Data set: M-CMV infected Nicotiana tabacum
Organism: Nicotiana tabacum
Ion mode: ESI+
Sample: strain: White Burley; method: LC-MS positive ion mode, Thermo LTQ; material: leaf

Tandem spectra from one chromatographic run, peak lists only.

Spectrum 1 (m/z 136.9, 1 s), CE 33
118.8:100 137.0:4

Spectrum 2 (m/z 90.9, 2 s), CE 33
90.8:100 72.9:9 61.9:7 72.0:3 61.0:1 55.0:1

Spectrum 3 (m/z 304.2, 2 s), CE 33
286.9:100 199.2:18 111.1:2 285.3:2

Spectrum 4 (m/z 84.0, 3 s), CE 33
83.8:100 83.1:7

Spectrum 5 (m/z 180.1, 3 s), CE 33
163.1:100 133.0:67 134.0:65 135.1:16 162.0:14 146.9:12 161.0:12 132.2:7 151.0:5 123.1:5

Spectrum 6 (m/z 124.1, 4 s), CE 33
107.0:100 123.9:55 67.9:8

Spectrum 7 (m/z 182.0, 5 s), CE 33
134.1:100 133.0:49 135.0:40 164.0:22 163.2:11 165.1:7 136.1:5 162.0:3 148.9:3 105.0:2

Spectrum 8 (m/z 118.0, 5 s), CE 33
117.9:100 100.0:5 72.0:4 101.0:3 74.8:2 84.9:2 98.9:2 74.1:2 89.9:1

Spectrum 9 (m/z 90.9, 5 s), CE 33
90.9:100 72.9:8 61.8:6

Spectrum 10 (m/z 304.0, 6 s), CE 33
287.0:100 199.0:26 286.3:19 285.3:3 111.0:3

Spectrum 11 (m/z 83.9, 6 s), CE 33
83.9:100 65.1:1

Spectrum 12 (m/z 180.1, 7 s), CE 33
163.1:100 134.0:63 133.1:54 135.1:17 162.1:17 161.0:11 132.2:6 146.8:5 150.9:5 123.1:3
